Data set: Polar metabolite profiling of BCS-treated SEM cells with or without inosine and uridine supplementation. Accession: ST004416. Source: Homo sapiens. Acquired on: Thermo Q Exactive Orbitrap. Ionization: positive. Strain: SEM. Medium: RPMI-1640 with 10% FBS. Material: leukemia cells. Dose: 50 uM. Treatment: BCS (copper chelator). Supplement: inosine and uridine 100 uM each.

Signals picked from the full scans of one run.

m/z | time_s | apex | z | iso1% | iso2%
184.005 | 558 | 4.4e5 | - | - | -
277.139 | 558 | 3.0e5 | - | - | -
249.000 | 558 | 2.3e5 | - | - | -
255.008 | 558 | 2.2e5 | - | - | -
150.128 | 558 | 2.2e5 | - | - | -
100.039 | 558 | 1.8e5 | - | - | -
219.057 | 558 | 1.7e5 | - | - | -
173.056 | 558 | 1.7e5 | - | - | -
323.060 | 558 | 1.5e5 | - | - | -
703.573 | 558 | 1.3e5 | - | - | -
811.602 | 558 | 1.2e5 | - | - | -
329.061 | 558 | 1.2e5 | - | - | -
451.119 | 558 | 1.1e5 | - | - | -
774.633 | 558 | 1.0e5 | - | - | -
197.005 | 558 | 9.8e4 | - | - | -
400.305 | 558 | 9.5e4 | - | - | -
156.029 | 559 | 7.5e5 | - | - | -
349.053 | 559 | 6.6e5 | - | - | -
129.018 | 559 | 5.9e5 | - | - | -
146.045 | 559 | 4.6e5 | - | - | -
175.023 | 559 | 3.4e5 | - | - | -
190.034 | 559 | 3.1e5 | - | - | -
235.092 | 559 | 2.9e5 | - | - | -
234.060 | 559 | 2.9e5 | - | - | -
490.140 | 559 | 2.4e5 | - | - | -
178.071 | 559 | 2.1e5 | - | - | -
444.134 | 559 | 1.6e5 | - | - | -
445.097 | 559 | 1.5e5 | - | - | -
391.047 | 559 | 1.5e5 | - | - | -
306.081 | 559 | 1.4e5 | - | - | -
332.044 | 559 | 1.4e5 | - | - | -
111.007 | 559 | 1.3e5 | - | - | -
71.939 | 559 | 1.1e5 | - | - | -
140.034 | 559 | 1.1e5 | - | - | -
245.026 | 559 | 8.1e4 | - | - | -
446.094 | 561 | 5.7e5 | - | - | -
208.045 | 561 | 5.2e5 | - | - | -
215.016 | 561 | 5.0e5 | - | - | -
433.039 | 561 | 4.6e5 | - | - | -
132.029 | 561 | 4.2e5 | - | - | -
157.013 | 561 | 4.1e5 | - | - | -
472.129 | 561 | 3.8e5 | - | - | -
291.082 | 561 | 3.5e5 | - | - | -
211.045 | 561 | 2.8e5 | - | - | -
314.107 | 561 | 2.8e5 | - | - | -
266.086 | 561 | 2.8e5 | - | - | -
757.086 | 561 | 2.7e5 | - | - | -
425.053 | 561 | 2.3e5 | - | - | -
113.023 | 561 | 2.3e5 | - | - | -
187.071 | 561 | 2.2e5 | - | - | -
790.620 | 561 | 1.6e5 | - | - | -
380.118 | 561 | 1.4e5 | - | - | -
407.081 | 561 | 1.4e5 | - | - | -
373.074 | 561 | 1.3e5 | - | - | -
460.109 | 561 | 1.3e5 | - | - | -
351.091 | 561 | 1.1e5 | - | - | -
344.227 | 561 | 1.0e5 | - | - | -
310.076 | 561 | 1.0e5 | - | - | -
462.054 | 561 | 9.6e4 | - | - | -
366.072 | 562 | 4.7e5 | - | - | -
137.046 | 562 | 3.9e5 | - | - | -
229.199 | 562 | 3.0e5 | - | - | -
241.031 | 562 | 2.7e5 | - | - | -
90.091 | 562 | 2.6e5 | - | - | -
216.050 | 562 | 2.3e5 | - | - | -
427.087 | 562 | 2.0e5 | - | - | -
193.034 | 562 | 1.9e5 | - | - | -
256.030 | 562 | 1.5e5 | - | - | -
273.071 | 562 | 1.1e5 | - | - | -
255.047 | 562 | 1.1e5 | - | - | -
308.069 | 562 | 1.0e5 | - | - | -
253.066 | 562 | 1.0e5 | - | - | -
201.039 | 562 | 9.1e4 | - | - | -
206.066 | 563 | 3.3e5 | - | - | -
381.042 | 563 | 3.1e5 | - | - | -
215.066 | 563 | 2.7e5 | - | - | -
285.094 | 563 | 2.6e5 | - | - | -
235.056 | 563 | 2.1e5 | - | - | -
198.185 | 563 | 1.4e5 | - | - | -
432.042 | 563 | 1.4e5 | - | - | -
207.061 | 563 | 1.3e5 | - | - | -
242.175 | 563 | 1.1e5 | - | - | -
231.061 | 563 | 1.0e5 | - | - | -
403.117 | 563 | 9.9e4 | - | - | -
283.174 | 563 | 9.0e4 | - | - | -
245.065 | 564 | 3.6e5 | - | - | -
164.055 | 564 | 2.2e5 | - | - | -
507.078 | 564 | 1.4e5 | - | - | -
144.029 | 564 | 1.3e5 | - | - | -
583.092 | 564 | 1.2e5 | - | - | -
361.075 | 564 | 1.1e5 | - | - | -
142.026 | 565 | 4.6e5 | - | - | -
451.049 | 565 | 4.4e5 | - | - | -
335.097 | 565 | 2.7e5 | - | - | -
473.031 | 565 | 2.0e5 | - | - | -
450.053 | 565 | 1.4e5 | - | - | -
208.169 | 565 | 1.3e5 | - | - | -
270.058 | 565 | 1.3e5 | - | - | -
200.164 | 565 | 1.2e5 | - | - | -
251.041 | 565 | 1.2e5 | - | - | -
